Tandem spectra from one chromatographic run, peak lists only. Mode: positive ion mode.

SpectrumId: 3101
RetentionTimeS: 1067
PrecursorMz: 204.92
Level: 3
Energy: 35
mz_values: [130.662, 134.941, 149.030, 150.938, 158.704, 161.357, 163.195, 169.146, 177.077, 187.097]
intensity_values: [7, 5, 16, 12, 19, 11, 9, 18, 100, 89]

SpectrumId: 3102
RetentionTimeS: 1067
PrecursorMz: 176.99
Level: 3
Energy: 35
mz_values: [80.902, 93.081, 131.016, 133.030, 135.058, 140.968, 149.051, 158.979, 167.927]
intensity_values: [4, 13, 53, 6, 11, 9, 100, 98, 14]

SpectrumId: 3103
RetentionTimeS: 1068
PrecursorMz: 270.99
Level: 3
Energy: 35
mz_values: [126.963, 141.389, 181.047, 201.129, 210.929, 222.996, 225.027, 234.990, 243.018, 253.159]
intensity_values: [18, 16, 22, 13, 25, 23, 19, 21, 41, 100]

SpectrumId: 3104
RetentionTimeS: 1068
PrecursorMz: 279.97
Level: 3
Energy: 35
mz_values: [144.719, 163.117, 189.996, 199.054, 217.140, 241.018, 249.932, 261.986, 271.047, 272.152]
intensity_values: [8, 2, 7, 55, 2, 12, 5, 3, 100, 3]

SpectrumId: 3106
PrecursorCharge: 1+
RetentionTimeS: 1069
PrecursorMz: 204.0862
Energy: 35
mz_values: [95.923, 113.954, 125.941, 137.914, 143.949, 144.944, 156.008, 167.940, 185.992, 187.053]
intensity_values: [14, 57, 39, 24, 44, 11, 21, 100, 54, 9]

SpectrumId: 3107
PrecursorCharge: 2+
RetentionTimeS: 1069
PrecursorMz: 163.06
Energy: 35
mz_values: [84.889, 96.957, 98.834, 102.819, 106.918, 114.914, 116.950, 126.966, 134.883, 144.858]
intensity_values: [4, 7, 3, 5, 2, 9, 81, 16, 27, 100]

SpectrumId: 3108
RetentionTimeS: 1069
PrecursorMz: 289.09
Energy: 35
mz_values: [126.950, 144.853, 198.975, 208.051, 211.057, 223.025, 243.027, 253.062, 271.029, 280.034]
intensity_values: [14, 14, 11, 14, 9, 8, 12, 29, 100, 58]

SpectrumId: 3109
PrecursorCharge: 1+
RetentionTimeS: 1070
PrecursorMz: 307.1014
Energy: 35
mz_values: [144.844, 162.947, 228.929, 242.987, 246.964, 253.082, 260.925, 270.979, 278.950, 289.031]
intensity_values: [7, 9, 10, 8, 8, 7, 8, 21, 7, 100]

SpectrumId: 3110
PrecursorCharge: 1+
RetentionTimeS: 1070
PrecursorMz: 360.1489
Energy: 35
mz_values: [259.830, 277.975, 289.325, 290.293, 325.785, 333.241, 342.227, 343.166, 343.837, 351.979]
intensity_values: [8, 5, 4, 6, 100, 4, 11, 29, 64, 4]

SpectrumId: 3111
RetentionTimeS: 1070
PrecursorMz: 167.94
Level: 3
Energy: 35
mz_values: [97.893, 99.150, 109.832, 122.079, 125.990, 126.987, 138.012, 139.884, 148.912, 150.008]
intensity_values: [8, 3, 100, 11, 65, 9, 14, 5, 4, 88]

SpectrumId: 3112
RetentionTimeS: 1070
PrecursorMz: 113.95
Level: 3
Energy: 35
mz_values: [72.058, 95.910]
intensity_values: [2, 100]

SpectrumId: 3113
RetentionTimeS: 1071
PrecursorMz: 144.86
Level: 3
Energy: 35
mz_values: [68.948, 70.869, 84.926, 98.800, 101.218, 108.865, 114.975, 116.805, 126.908, 131.243]
intensity_values: [8, 11, 45, 22, 6, 7, 42, 17, 100, 6]

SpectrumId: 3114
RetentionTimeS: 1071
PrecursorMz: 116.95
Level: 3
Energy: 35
mz_values: [56.983, 68.929, 70.917, 72.850, 98.921]
intensity_values: [1, 31, 12, 4, 100]

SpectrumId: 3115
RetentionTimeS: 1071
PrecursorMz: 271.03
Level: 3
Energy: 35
mz_values: [193.133, 199.165, 205.017, 207.046, 211.035, 217.131, 224.921, 235.145, 243.294, 253.115]
intensity_values: [20, 26, 43, 21, 25, 21, 65, 47, 27, 100]

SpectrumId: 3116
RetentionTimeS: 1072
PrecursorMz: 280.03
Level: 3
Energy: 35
mz_values: [144.301, 199.080, 199.887, 217.215, 234.760, 250.522, 262.044, 271.175, 272.877, 277.298]
intensity_values: [7, 43, 3, 1, 1, 9, 17, 100, 5, 3]

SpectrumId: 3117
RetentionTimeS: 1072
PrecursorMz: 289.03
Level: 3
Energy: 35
mz_values: [145.058, 165.144, 171.296, 190.916, 245.267, 247.163, 253.068, 259.264, 261.011, 271.046]
intensity_values: [11, 15, 12, 21, 36, 21, 21, 19, 15, 100]

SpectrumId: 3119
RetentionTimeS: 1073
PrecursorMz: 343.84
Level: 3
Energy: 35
mz_values: [199.065, 326.262]
intensity_values: [100, 35]

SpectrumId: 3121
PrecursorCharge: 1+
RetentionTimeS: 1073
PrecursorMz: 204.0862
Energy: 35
mz_values: [95.910, 114.010, 125.960, 126.961, 137.882, 143.948, 144.957, 156.058, 167.926, 186.001]
intensity_values: [12, 57, 40, 7, 24, 44, 13, 23, 100, 64]

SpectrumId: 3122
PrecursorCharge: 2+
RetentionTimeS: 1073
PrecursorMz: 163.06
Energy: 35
mz_values: [84.950, 96.864, 98.861, 102.865, 114.876, 116.951, 126.947, 134.935, 144.843]
intensity_values: [3, 8, 3, 7, 7, 89, 13, 23, 100]

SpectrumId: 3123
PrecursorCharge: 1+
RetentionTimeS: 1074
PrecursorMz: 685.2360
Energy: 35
mz_values: [324.839, 343.026, 485.303, 486.824, 505.173, 604.332, 618.712, 626.029, 666.847, 668.331]
intensity_values: [39, 100, 34, 20, 11, 18, 16, 32, 82, 36]

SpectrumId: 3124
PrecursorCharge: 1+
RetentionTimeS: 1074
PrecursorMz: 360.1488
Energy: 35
mz_values: [271.176, 289.887, 307.967, 324.326, 325.203, 325.987, 333.217, 342.356, 342.991, 343.897]
intensity_values: [3, 16, 13, 6, 28, 100, 4, 5, 19, 82]

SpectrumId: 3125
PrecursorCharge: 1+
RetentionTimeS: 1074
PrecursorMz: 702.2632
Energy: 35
mz_values: [370.333, 523.094, 532.403, 556.149, 642.853, 685.403, 686.565]
intensity_values: [49, 70, 39, 35, 100, 36, 71]

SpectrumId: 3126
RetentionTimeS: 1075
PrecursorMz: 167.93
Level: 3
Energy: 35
mz_values: [95.917, 108.006, 109.922, 122.052, 123.836, 125.953, 126.955, 138.002, 139.957, 149.936]
intensity_values: [4, 7, 80, 12, 9, 100, 17, 32, 8, 51]

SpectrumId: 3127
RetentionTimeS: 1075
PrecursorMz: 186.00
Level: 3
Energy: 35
mz_values: [95.954, 97.162, 114.120, 126.057, 127.150, 138.124, 144.047, 150.126, 155.976, 167.973]
intensity_values: [6, 2, 5, 59, 3, 2, 6, 4, 28, 100]

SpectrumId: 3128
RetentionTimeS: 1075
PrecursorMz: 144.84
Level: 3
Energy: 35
mz_values: [68.874, 80.720, 82.804, 84.928, 96.840, 98.871, 100.703, 114.982, 116.736, 126.896]
intensity_values: [7, 8, 6, 41, 9, 33, 3, 11, 16, 100]

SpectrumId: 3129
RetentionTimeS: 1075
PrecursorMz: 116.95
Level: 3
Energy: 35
mz_values: [68.945, 70.921, 72.905, 98.906]
intensity_values: [41, 15, 3, 100]

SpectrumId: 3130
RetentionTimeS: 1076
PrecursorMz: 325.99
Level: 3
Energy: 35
mz_values: [126.980, 260.058, 288.919, 290.107]
intensity_values: [100, 44, 74, 44]

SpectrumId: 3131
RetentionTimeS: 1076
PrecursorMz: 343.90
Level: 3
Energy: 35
mz_values: [149.035, 196.944, 261.284, 280.891, 283.106, 289.179, 296.740, 298.499, 305.426, 324.942]
intensity_values: [24, 40, 30, 40, 16, 26, 42, 100, 18, 27]

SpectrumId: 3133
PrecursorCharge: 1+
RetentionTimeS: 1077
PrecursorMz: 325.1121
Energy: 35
mz_values: [144.919, 162.962, 240.893, 258.897, 268.138, 269.171, 271.006, 288.356, 288.971, 307.009]
intensity_values: [13, 19, 8, 21, 13, 9, 26, 18, 100, 32]

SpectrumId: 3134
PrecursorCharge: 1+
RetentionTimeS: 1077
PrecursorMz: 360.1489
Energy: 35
mz_values: [144.944, 162.835, 179.949, 198.096, 276.742, 289.071, 306.821, 324.804, 341.935, 342.844]
intensity_values: [2, 3, 4, 3, 3, 9, 8, 100, 9, 72]

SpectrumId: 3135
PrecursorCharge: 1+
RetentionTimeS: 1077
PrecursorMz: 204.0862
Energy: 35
mz_values: [95.933, 113.928, 125.950, 137.931, 144.018, 144.971, 155.970, 167.944, 186.010, 187.015]
intensity_values: [13, 58, 44, 25, 42, 11, 26, 100, 65, 10]

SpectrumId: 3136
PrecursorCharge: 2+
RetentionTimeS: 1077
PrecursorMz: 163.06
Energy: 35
mz_values: [84.892, 96.950, 98.893, 102.894, 114.815, 116.867, 126.899, 134.876, 144.829]
intensity_values: [4, 6, 2, 6, 8, 87, 11, 25, 100]

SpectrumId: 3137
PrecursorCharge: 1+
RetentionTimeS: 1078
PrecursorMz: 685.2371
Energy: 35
mz_values: [243.180, 257.325, 343.039, 437.478, 469.271, 486.808, 661.003, 666.372, 667.034, 667.743]
intensity_values: [35, 31, 42, 38, 17, 83, 53, 70, 100, 20]

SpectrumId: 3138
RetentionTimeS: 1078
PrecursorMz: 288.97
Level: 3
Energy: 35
mz_values: [116.896, 126.876, 145.057, 171.009, 189.120, 211.180, 229.211, 253.080, 259.065, 271.054]
intensity_values: [13, 10, 24, 9, 14, 23, 16, 62, 12, 100]

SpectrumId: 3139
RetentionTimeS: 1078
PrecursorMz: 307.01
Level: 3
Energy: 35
mz_values: [216.996, 229.295, 240.583, 243.059, 259.202, 261.227, 263.317, 271.344, 277.208, 289.004]
intensity_values: [36, 65, 45, 25, 33, 72, 39, 100, 63, 54]

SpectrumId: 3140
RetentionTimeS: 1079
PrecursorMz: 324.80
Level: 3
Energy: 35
mz_values: [88.102, 145.067, 162.929, 183.078, 246.761, 288.976]
intensity_values: [21, 14, 24, 12, 9, 100]

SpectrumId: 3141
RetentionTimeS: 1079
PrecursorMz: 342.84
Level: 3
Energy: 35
mz_values: [180.785, 216.058, 218.387, 258.744, 270.920, 278.472, 288.895, 324.192, 325.166, 329.751]
intensity_values: [43, 29, 26, 100, 14, 28, 33, 53, 41, 29]

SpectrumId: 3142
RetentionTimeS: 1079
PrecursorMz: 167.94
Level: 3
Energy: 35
mz_values: [98.986, 109.393, 110.005, 121.962, 124.092, 125.969, 127.068, 137.898, 139.993, 150.038]
intensity_values: [6, 22, 100, 4, 4, 91, 19, 16, 12, 60]

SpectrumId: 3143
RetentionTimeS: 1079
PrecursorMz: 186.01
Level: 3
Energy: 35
mz_values: [60.171, 69.970, 109.020, 109.978, 125.982, 126.948, 144.083, 149.915, 156.053, 168.085]
intensity_values: [2, 2, 1, 7, 56, 7, 7, 4, 27, 100]

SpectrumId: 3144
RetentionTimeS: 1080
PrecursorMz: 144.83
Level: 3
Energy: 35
mz_values: [51.732, 71.036, 80.966, 84.997, 86.713, 99.064, 102.816, 109.159, 114.636, 126.991]
intensity_values: [8, 4, 18, 48, 4, 5, 2, 4, 20, 100]

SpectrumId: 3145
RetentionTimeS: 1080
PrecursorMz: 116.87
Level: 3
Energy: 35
mz_values: [56.951, 68.838, 70.968, 72.959, 98.920]
intensity_values: [3, 26, 16, 6, 100]

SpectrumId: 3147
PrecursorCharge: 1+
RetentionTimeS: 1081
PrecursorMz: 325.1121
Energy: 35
mz_values: [144.932, 162.909, 252.946, 259.002, 268.227, 269.161, 271.080, 288.249, 288.947, 307.078]
intensity_values: [11, 20, 10, 15, 18, 12, 26, 11, 100, 28]

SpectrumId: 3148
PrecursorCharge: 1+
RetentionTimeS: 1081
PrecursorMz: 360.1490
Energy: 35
mz_values: [144.866, 179.922, 198.097, 258.708, 288.819, 305.758, 306.885, 324.860, 342.296, 342.918]
intensity_values: [1, 3, 3, 3, 9, 1, 9, 100, 16, 55]

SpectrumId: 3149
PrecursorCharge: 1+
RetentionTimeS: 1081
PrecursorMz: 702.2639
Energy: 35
mz_values: [627.843, 659.025]
intensity_values: [99, 100]

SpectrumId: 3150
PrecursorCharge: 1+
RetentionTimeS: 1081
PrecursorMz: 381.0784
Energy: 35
mz_values: [200.906, 203.097, 219.134, 282.225, 289.903, 290.723, 352.870, 358.042, 362.290, 363.105]
intensity_values: [32, 13, 18, 30, 79, 100, 39, 12, 19, 56]

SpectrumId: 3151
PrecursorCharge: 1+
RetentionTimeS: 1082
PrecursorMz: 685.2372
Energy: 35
mz_values: [324.899, 342.923, 483.874, 486.878, 504.837, 523.143, 646.082, 649.347, 650.009, 666.653]
intensity_values: [43, 44, 32, 44, 100, 71, 49, 18, 38, 44]

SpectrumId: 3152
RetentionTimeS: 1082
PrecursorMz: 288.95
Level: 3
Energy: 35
mz_values: [128.777, 144.997, 189.087, 197.094, 211.078, 228.966, 235.140, 241.147, 253.025, 270.921]
intensity_values: [7, 18, 13, 8, 17, 9, 17, 22, 85, 100]

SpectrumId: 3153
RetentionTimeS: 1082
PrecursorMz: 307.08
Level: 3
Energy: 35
mz_values: [152.962, 199.133, 229.014, 241.118, 243.110, 253.244, 271.187, 277.034, 279.009, 289.114]
intensity_values: [11, 37, 14, 19, 13, 12, 36, 12, 20, 100]

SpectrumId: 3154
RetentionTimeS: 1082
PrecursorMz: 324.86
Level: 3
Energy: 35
mz_values: [127.001, 162.539, 246.686, 270.755, 288.974, 306.064]
intensity_values: [9, 22, 13, 63, 100, 7]

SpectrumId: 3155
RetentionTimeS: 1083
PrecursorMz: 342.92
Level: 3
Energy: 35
mz_values: [122.120, 258.843, 288.273, 324.692]
intensity_values: [10, 6, 10, 100]

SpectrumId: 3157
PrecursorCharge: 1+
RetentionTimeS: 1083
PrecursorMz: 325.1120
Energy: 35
mz_values: [144.910, 162.887, 228.936, 241.126, 258.942, 268.204, 269.213, 270.982, 288.879, 306.966]
intensity_values: [9, 19, 6, 6, 12, 27, 13, 21, 100, 26]

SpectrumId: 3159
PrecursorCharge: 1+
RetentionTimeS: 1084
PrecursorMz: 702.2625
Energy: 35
mz_values: [337.272, 441.904, 521.782, 533.812, 567.324]
intensity_values: [47, 44, 36, 100, 17]

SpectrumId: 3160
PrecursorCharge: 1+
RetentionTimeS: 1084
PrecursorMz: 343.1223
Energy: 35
mz_values: [162.858, 259.937, 271.063, 290.003, 299.338, 300.723, 306.857, 315.284, 324.996, 326.102]
intensity_values: [13, 4, 9, 9, 7, 4, 7, 4, 100, 10]

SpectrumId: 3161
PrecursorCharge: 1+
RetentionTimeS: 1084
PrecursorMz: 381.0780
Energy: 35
mz_values: [200.967, 219.082, 289.351, 290.217, 291.169, 299.100, 325.197, 335.336, 362.175, 363.032]
intensity_values: [39, 48, 16, 100, 59, 17, 14, 15, 25, 56]

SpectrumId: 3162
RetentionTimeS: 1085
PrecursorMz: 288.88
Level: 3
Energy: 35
mz_values: [98.783, 111.041, 127.067, 198.964, 210.921, 223.012, 229.226, 243.075, 253.082, 271.066]
intensity_values: [14, 13, 57, 15, 50, 14, 16, 24, 68, 100]

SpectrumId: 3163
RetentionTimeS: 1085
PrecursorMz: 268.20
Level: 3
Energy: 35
mz_values: [109.210, 149.090, 184.052, 212.130, 213.040]
intensity_values: [2, 2, 4, 100, 14]

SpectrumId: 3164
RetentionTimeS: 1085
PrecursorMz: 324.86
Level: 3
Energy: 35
mz_values: [117.809, 162.971, 203.573, 253.057, 258.528, 270.960, 288.878]
intensity_values: [19, 74, 7, 18, 28, 56, 100]

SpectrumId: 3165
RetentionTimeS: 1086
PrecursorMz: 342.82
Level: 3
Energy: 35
mz_values: [179.555, 260.277, 270.977, 289.238, 294.239, 296.240, 298.936, 300.304, 324.182, 325.109]
intensity_values: [15, 17, 12, 30, 16, 75, 9, 10, 100, 8]

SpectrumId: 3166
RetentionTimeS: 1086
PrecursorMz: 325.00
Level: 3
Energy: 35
mz_values: [241.222, 249.402, 283.236, 289.301, 297.092, 307.127]
intensity_values: [9, 100, 15, 13, 11, 98]

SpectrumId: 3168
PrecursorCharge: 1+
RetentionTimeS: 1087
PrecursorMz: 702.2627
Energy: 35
mz_values: [268.844, 324.140, 360.314, 371.387, 395.408, 531.204, 656.188, 666.520, 674.563, 683.981]
intensity_values: [46, 18, 61, 14, 83, 100, 13, 21, 30, 40]

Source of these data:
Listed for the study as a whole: food metagenome, blank sample
MS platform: LTQ-FT (Thermo Fisher Scientific)
Sample: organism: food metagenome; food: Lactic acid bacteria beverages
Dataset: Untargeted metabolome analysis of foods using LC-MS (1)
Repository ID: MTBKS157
